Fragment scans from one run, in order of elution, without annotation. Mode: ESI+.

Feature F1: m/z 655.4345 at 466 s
x: [255.1211,417.2367,443.2855,445.2679,446.2722,447.2688,460.2896,461.2935,462.2997,655.4335]
ab: [5,4,3,33,11,3,99,30,7,100]

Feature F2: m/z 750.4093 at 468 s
x: [709.3823,710.3851,711.3827,712.3852,713.3842]
ab: [100,46,52,22,4]

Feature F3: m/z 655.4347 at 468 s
x: [255.1257,417.2397,443.2834,445.2662,446.2731,460.2904,461.2935,462.2965,478.2954,655.4323]
ab: [3,5,5,28,13,92,32,7,3,100]

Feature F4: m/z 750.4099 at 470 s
x: [709.3822,710.3857,711.3817,712.3830,713.3880]
ab: [100,53,51,21,4]

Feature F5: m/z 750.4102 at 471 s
x: [709.3821,710.3866,711.3823,712.3851,713.3870]
ab: [100,51,53,18,3]

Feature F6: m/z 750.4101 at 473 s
x: [709.3823,710.3850,711.3824,712.3849,713.3816]
ab: [100,48,53,19,3]

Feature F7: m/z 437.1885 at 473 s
x: [80.9149,435.1954,435.2783,437.1873]
ab: [5,8,6,100]

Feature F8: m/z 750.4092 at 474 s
x: [709.3820,710.3850,711.3815,712.3842,713.3868]
ab: [100,48,52,20,4]

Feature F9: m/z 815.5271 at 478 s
x: [162.9756,202.9805,220.9833,301.2033,339.2761,515.2540,533.2670,534.2699,537.3011,538.3043,559.2848,560.2847,643.5195,797.5151,798.5098,815.5284]
ab: [2,3,2,2,3,3,13,6,10,4,8,4,2,3,2,100]

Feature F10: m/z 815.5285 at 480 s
x: [68.0361,279.0309,301.2026,327.2209,339.2814,509.3003,515.2596,533.2681,534.2760,535.2692,537.3026,538.3080,559.2824,560.2806,603.5434,643.5312,797.5177,815.5300]
ab: [1,2,3,1,4,2,2,24,8,2,10,1,11,3,2,2,2,100]

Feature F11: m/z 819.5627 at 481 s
x: [220.9912,301.1958,339.2825,493.3191,509.3052,533.2737,534.2718,535.2687,537.3001,538.3048,559.2785,560.2781,643.5240,815.5333,816.5310,817.5393,819.5624]
ab: [2,2,1,2,2,4,6,2,18,4,4,3,4,13,43,13,100]

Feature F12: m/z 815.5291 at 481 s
x: [327.2173,339.2801,340.2791,509.3138,515.2578,533.2659,534.2744,537.3008,538.3091,559.2808,560.2906,603.5383,643.5298,644.5193,797.5175,815.5297]
ab: [2,3,3,3,1,25,6,11,5,11,2,2,5,2,2,100]

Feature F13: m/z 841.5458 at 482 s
x: [218.9021,283.2489,311.2868,327.2251,339.2802,340.3036,537.3047,559.2858,560.2838,673.1317,770.5554,823.5394,839.7477,841.5466]
ab: [2,4,4,3,4,3,3,30,8,2,8,4,2,100]

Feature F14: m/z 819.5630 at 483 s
x: [339.2755,493.3131,509.3073,533.2658,534.2762,537.3035,538.3101,539.3040,560.2928,643.5307,815.5263,816.5331,817.5268,819.5649]
ab: [2,3,2,6,4,19,7,2,4,5,12,35,15,100]

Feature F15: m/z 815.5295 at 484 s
x: [220.9863,265.2397,327.2143,339.2804,340.2788,353.2930,533.2704,534.2759,537.3024,538.3066,559.2867,560.2950,643.5276,798.5245,815.5295]
ab: [3,2,3,8,2,2,11,3,12,3,8,3,2,2,100]

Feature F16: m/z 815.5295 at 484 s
x: [201.0166,265.2438,279.0299,327.2248,454.9589,533.2674,534.2710,537.3049,538.3091,559.2873,560.2890,643.5259,797.5228,798.5199,815.5266]
ab: [2,2,2,4,2,18,7,6,4,9,4,2,2,3,100]

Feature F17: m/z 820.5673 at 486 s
x: [216.9046,493.3148,509.3081,534.2736,537.3036,538.3052,539.3030,643.5291,644.5350,816.5246,817.5372,818.5411,820.5684]
ab: [3,4,6,3,55,8,4,12,4,16,28,4,100]

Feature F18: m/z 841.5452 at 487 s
x: [226.9357,283.2504,327.2202,559.2859,560.2867,770.5642,823.5507,841.5464]
ab: [3,2,2,26,4,6,2,100]

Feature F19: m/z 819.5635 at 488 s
x: [226.9332,509.3011,533.2713,534.2687,537.3007,538.3124,643.5245,815.5270,816.5333,817.5370,819.5622]
ab: [4,5,3,3,15,3,4,10,25,16,100]

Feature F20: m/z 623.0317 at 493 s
x: [125.9652,269.9234,287.9333,289.9314,290.9129,331.9451,351.9504,353.9450,373.9538,393.9647,413.9706,415.9677,455.9825,457.9787,475.9900,477.9855,540.0035,541.0096,558.0172,623.0314]
ab: [5,4,4,9,4,12,9,6,4,16,11,14,17,8,21,44,100,10,31,100]

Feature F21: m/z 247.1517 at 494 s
x: [83.0295,107.0327,124.0607,125.0629,148.0636,149.0661,165.0910,189.0912]
ab: [5,8,100,8,34,4,10,3]

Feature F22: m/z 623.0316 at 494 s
x: [125.9662,247.9208,289.9307,290.9148,291.9259,331.9472,333.9385,351.9523,352.9379,353.9458,393.9632,395.9584,413.9724,415.9671,455.9840,457.9815,475.9896,477.9850,495.9932,540.0042,541.0068,558.0162,620.7040,623.0306]
ab: [4,4,7,4,6,10,4,9,4,4,24,5,11,17,20,4,24,31,5,100,11,31,4,94]

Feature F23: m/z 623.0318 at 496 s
x: [269.9219,289.9309,291.9297,329.9472,331.9432,333.9401,339.2804,351.9525,353.9448,373.9550,393.9662,395.9592,413.9714,415.9644,455.9835,457.9823,475.9908,477.9849,540.0038,541.0089,558.0156,623.0303]
ab: [4,7,5,5,11,5,5,6,5,4,18,4,10,14,19,5,18,36,95,8,29,100]

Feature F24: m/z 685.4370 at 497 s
x: [685.4370]
ab: [100]

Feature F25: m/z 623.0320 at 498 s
x: [204.9550,289.9312,290.9119,331.9456,339.2806,351.9507,352.9360,373.9568,393.9637,413.9717,415.9643,416.9574,455.9824,457.9800,475.9918,477.9861,540.0043,541.0051,558.0168,559.0180,620.7073,623.0330]
ab: [4,4,4,11,6,6,4,4,18,12,10,4,14,5,20,32,90,9,29,5,4,100]

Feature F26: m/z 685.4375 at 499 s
x: [685.4376]
ab: [100]

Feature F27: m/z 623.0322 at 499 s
x: [289.9341,290.9152,331.9423,351.9527,353.9452,373.9560,393.9618,395.9578,413.9707,415.9661,455.9843,457.9802,475.9887,477.9856,478.9835,540.0034,541.0090,558.0129,623.0308]
ab: [5,4,11,6,7,5,17,8,14,9,22,5,21,37,5,100,12,30,98]

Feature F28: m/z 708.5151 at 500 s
x: [437.1887,439.1971,440.2043,495.2626,496.2701,497.2634,551.3276,552.3306,553.3287,607.3937,608.3961,609.3964,663.4553,664.4565,665.4575,705.3383]
ab: [3,10,5,93,34,6,100,39,9,86,43,13,83,33,11,5]

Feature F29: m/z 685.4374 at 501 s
x: [685.4373]
ab: [100]

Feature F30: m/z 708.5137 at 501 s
x: [439.1951,495.2630,496.2643,497.2654,551.3251,552.3299,553.3373,607.3917,608.3900,609.3998,663.4537,664.4575,665.4600,705.3621]
ab: [13,96,37,4,90,51,8,100,37,4,63,36,7,3]

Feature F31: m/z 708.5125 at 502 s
x: [226.9369,439.2040,440.2021,495.2619,496.2621,497.2643,551.3256,552.3314,553.3348,607.3931,608.3956,609.3984,663.4544,664.4559,665.4613,705.4668]
ab: [4,15,4,88,24,7,97,39,12,100,45,9,54,39,9,4]

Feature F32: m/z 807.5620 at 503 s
x: [339.2807,483.2883,511.2866,512.2910,523.3188,524.3287,551.3165,552.3293,631.5236,685.4290,686.4232,805.5807,807.5627]
ab: [2,2,16,5,7,4,11,2,3,5,3,46,100]

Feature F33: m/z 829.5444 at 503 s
x: [165.0904,279.0348,281.0363,299.0510,355.0633,356.0615,533.2701,534.2730,537.2944,551.3187,573.3000,574.3014,657.5370,685.4413,829.5425]
ab: [8,3,3,3,12,3,19,5,3,4,10,3,3,6,100]

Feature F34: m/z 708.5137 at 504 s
x: [439.1991,495.2622,496.2639,497.2682,551.3257,552.3299,553.3384,607.3904,608.3934,609.3949,610.4082,663.4552,664.4589,665.4561]
ab: [12,100,28,8,98,43,9,83,42,5,3,65,35,7]

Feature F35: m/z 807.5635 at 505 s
x: [90.9452,226.9341,511.2918,512.2881,523.3195,551.3256,552.3198,685.4372,686.4467,805.5819,807.5620]
ab: [3,8,13,3,6,8,4,17,4,31,100]

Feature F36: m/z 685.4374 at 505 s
x: [685.4370]
ab: [100]

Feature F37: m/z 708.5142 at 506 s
x: [226.9345,439.1998,440.1982,495.2646,496.2652,497.2761,551.3283,552.3289,553.3329,607.3914,608.3950,609.3990,663.4546,664.4602,665.4620]
ab: [5,15,6,96,26,4,100,52,7,96,47,10,67,49,10]

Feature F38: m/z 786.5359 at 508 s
x: [105.0415,122.0692,123.0680,124.0610,125.0577,158.9415,196.9709,226.9346,313.2618,353.2953,495.2609,496.2619,551.3283,552.3271,607.3982,608.3933,663.4521,664.4510,665.4802,783.1867]
ab: [36,36,5,100,7,5,5,5,5,6,37,5,32,5,25,12,31,13,5,4]

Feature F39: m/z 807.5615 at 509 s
x: [226.9360,511.2875,512.2803,551.3164,552.3217,631.5208,685.4347,807.5601]
ab: [4,12,4,7,3,3,14,100]

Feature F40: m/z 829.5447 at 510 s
x: [124.0585,165.0934,166.0753,171.0427,226.9337,299.0505,353.2948,355.0590,533.2665,534.2785,551.3240,573.3004,574.3136,685.4360,829.5477]
ab: [6,17,10,5,9,11,5,8,17,4,5,7,7,8,100]

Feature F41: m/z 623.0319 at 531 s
x: [226.9380,287.9360,289.9268,290.9172,291.9297,331.9474,351.9508,353.9463,393.9655,411.9792,413.9707,415.9649,455.9821,457.9778,475.9902,477.9854,478.9831,493.9974,540.0050,541.0030,558.0139,559.0193,602.0192,620.7160,623.0316]
ab: [4,5,4,5,4,8,6,5,11,4,13,10,18,7,13,25,6,4,84,9,23,4,4,6,100]

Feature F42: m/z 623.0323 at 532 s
x: [125.9654,216.9032,226.9350,289.9312,290.9156,309.9420,311.9361,329.9464,331.9458,333.9375,351.9522,354.9351,393.9652,411.9756,413.9685,415.9650,416.9599,455.9827,475.9902,477.9860,478.9840,540.0025,541.0068,542.0035,558.0129,559.0110,620.7034,623.0331]
ab: [6,5,9,6,5,5,6,6,15,8,11,5,23,5,15,15,6,20,24,36,5,100,18,5,37,5,7,92]

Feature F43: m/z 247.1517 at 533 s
x: [83.0274,107.0310,124.0608,125.0636,148.0634,165.0907]
ab: [4,11,100,6,26,8]

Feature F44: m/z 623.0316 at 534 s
x: [125.9650,158.9432,226.9347,289.9287,290.9164,292.9120,329.9481,331.9458,349.9588,351.9516,353.9433,393.9640,413.9726,414.9550,415.9689,455.9837,457.9744,475.9867,477.9851,478.9935,540.0051,541.0071,558.0162,620.7089,623.0327]
ab: [4,10,5,7,8,5,4,5,5,10,6,22,11,4,13,24,7,14,40,5,100,12,29,6,98]

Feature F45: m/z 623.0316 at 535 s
x: [90.9458,158.9416,226.9335,290.9220,291.9294,331.9435,351.9521,353.9501,393.9624,413.9678,415.9662,455.9819,457.9798,475.9871,477.9885,478.9872,540.0040,541.0117,558.0153,620.7019,623.0300]
ab: [5,11,7,6,5,12,15,5,22,16,16,13,5,25,49,6,97,13,33,5,100]

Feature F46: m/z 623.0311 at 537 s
x: [158.9423,226.9358,248.9612,287.9348,289.9324,290.9173,291.9262,292.9088,331.9439,349.9558,351.9494,354.9262,393.9644,395.9609,413.9692,415.9645,433.9760,455.9805,475.9939,477.9843,540.0035,541.0081,558.0165,559.0207,620.7082,623.0311]
ab: [7,11,5,4,4,5,5,4,11,6,10,4,25,5,14,12,4,17,22,40,100,18,26,6,5,99]

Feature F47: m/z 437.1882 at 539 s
x: [146.9807,158.9395,162.9752,196.9767,303.1066,435.2120,435.3205,437.1871]
ab: [6,5,5,10,6,8,5,100]

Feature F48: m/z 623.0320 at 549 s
x: [125.9643,226.9348,245.9201,287.9342,289.9292,290.9145,291.9248,329.9507,331.9458,333.9389,351.9509,353.9472,393.9639,413.9713,415.9675,455.9805,457.9770,475.9899,477.9865,540.0037,541.0063,558.0159,602.0267,623.0314]
ab: [4,4,5,4,5,5,4,5,11,4,11,5,24,17,13,19,6,25,37,100,10,31,5,83]

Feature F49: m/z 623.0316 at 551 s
x: [287.9349,289.9325,290.9135,329.9500,331.9436,351.9506,353.9470,373.9548,391.9697,393.9631,395.9590,413.9706,415.9660,455.9858,457.9788,475.9922,477.9864,540.0041,541.0071,558.0159,559.0167,623.0313]
ab: [5,7,6,5,16,11,6,6,4,26,5,15,20,20,9,22,43,100,12,35,5,99]

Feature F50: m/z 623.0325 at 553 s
x: [226.9317,287.9400,289.9303,290.9140,291.9276,311.9378,331.9441,351.9487,373.9562,393.9633,413.9692,415.9666,455.9828,457.9809,475.9894,477.9847,478.9883,540.0035,541.0052,558.0147,623.0317]
ab: [4,5,5,5,6,4,13,8,6,22,11,11,20,5,22,38,5,100,11,34,96]

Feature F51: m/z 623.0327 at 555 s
x: [200.9342,216.9050,226.9342,329.9505,331.9430,351.9518,353.9474,393.9626,413.9710,415.9640,455.9839,457.9806,475.9890,477.9863,540.0029,541.0043,558.0143,559.0212,623.0311]
ab: [4,5,7,4,10,8,5,18,11,10,18,4,19,32,100,8,31,5,98]

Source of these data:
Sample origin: Staphylococcus sp.
Mass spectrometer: impact HD
Study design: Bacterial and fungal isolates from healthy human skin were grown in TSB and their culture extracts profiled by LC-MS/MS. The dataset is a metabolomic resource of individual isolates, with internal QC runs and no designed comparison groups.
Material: culture extract of skin isolate
Setting: human skin isolate
Medium: TSB
Extract: SPE HLB, 100% MeOH elution
Title: Human Skin Microbiome Isolates
Tags: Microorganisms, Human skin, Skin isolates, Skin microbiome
